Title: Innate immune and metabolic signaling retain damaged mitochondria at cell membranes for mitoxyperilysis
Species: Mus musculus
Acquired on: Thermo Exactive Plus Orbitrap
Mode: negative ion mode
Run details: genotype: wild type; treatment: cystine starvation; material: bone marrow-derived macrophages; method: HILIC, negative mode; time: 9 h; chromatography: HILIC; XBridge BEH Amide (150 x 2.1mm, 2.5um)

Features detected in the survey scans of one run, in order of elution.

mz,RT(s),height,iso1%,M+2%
342.0776,577,6.5e4,-,-
189.1132,577,5.8e4,-,-
245.1027,577,4.8e4,-,-
481.1856,577,4.5e4,-,-
459.1658,577,3.9e4,-,-
495.1425,577,3.9e4,-,-
202.0470,577,3.9e4,-,-
272.0886,577,3.8e4,-,-
500.6354,577,3.3e4,-,-
275.0356,577,3.2e4,-,-
295.0515,577,3.1e4,-,-
567.2477,579,3.7e5,35,34
349.1060,579,3.6e5,24,37
173.0819,579,3.5e5,-,-
204.0666,579,3.3e5,17,-
315.0574,579,3.1e5,16,40
366.1340,579,1.8e5,-,-
529.2567,579,1.5e5,-,-
97.0295,579,1.5e5,-,-
188.0929,579,1.4e5,-,-
887.5693,579,1.3e5,-,-
337.0395,579,1.3e5,-,-
301.1209,579,8.5e4,-,-
184.0978,579,7.8e4,-,-
625.2072,579,7.5e4,-,-
392.1320,579,7.1e4,-,-
428.1083,579,6.4e4,-,-
201.0768,579,6.1e4,-,-
233.0930,579,5.8e4,-,-
453.1765,579,5.3e4,-,-
198.1135,579,5.0e4,-,-
860.5425,579,4.5e4,-,-
132.9543,579,4.1e4,-,-
504.6294,579,4.1e4,-,-
430.1567,579,4.0e4,-,-
868.4906,579,3.7e4,-,-
170.0459,579,3.4e4,-,-
782.5012,579,3.3e4,-,-
234.1580,579,3.2e4,-,-
360.1599,582,9.3e5,14,-
392.1827,582,6.3e5,22,-
507.2724,582,6.2e5,23,-
396.1365,582,5.9e5,16,39
245.0964,582,4.0e5,-,-
71.0498,582,3.8e5,-,-
71.0135,582,2.7e5,-,-
172.9987,582,1.9e5,15,39
428.1595,582,1.6e5,-,-
72.9928,582,1.2e5,-,-
113.0245,582,9.5e4,-,-
514.2840,582,8.9e4,-,-
69.0341,582,8.1e4,-,-
172.0405,582,5.9e4,-,-
197.0430,582,5.6e4,-,-
818.4753,582,3.9e4,-,-
140.0354,582,3.2e4,-,-
373.0995,584,8.5e5,14,29
394.1443,584,5.0e5,20,-
87.0086,584,5.0e5,-,-
83.9911,584,2.0e5,-,-
495.2726,584,1.1e5,-,-
133.0507,584,9.8e4,-,-
101.0067,584,7.0e4,-,-
138.0197,584,6.9e4,-,-
94.0298,584,4.8e4,-,-
114.0197,584,3.6e4,-,-
194.9059,584,3.5e4,-,-
430.1208,587,5.0e5,17,32
483.2726,587,3.9e5,20,-
390.1705,587,2.9e5,23,-
130.0133,587,1.1e5,-,-
400.1185,587,9.3e4,-,-
747.5191,587,8.4e4,-,-
179.0350,587,6.2e4,-,-
153.0324,587,5.6e4,-,-
295.1185,587,4.7e4,-,-
846.5081,587,4.3e4,-,-
141.9967,587,4.0e4,-,-
297.2435,587,3.9e4,-,-
147.0300,587,3.1e4,-,-
141.0170,589,9.9e5,3,-
353.1178,589,8.1e5,16,-
481.2570,589,7.6e5,23,-
389.0944,589,3.1e5,-,-
748.5334,589,2.0e5,44,-
426.1470,589,1.9e5,-,-
351.1384,589,1.5e5,-,-
391.0912,589,1.1e5,-,-
750.5493,589,9.6e4,57,-
295.0756,589,9.1e4,-,-
171.8322,589,5.9e4,-,-
255.1138,589,5.9e4,-,-
428.1440,589,5.7e4,-,-
479.2412,589,5.2e4,-,-
673.4845,589,4.8e4,-,-
307.0768,589,4.0e4,-,-
96.0090,589,3.1e4,-,-
722.5156,592,2.5e5,39,-
176.0387,592,2.3e5,-,-
820.5658,592,1.5e5,-,-
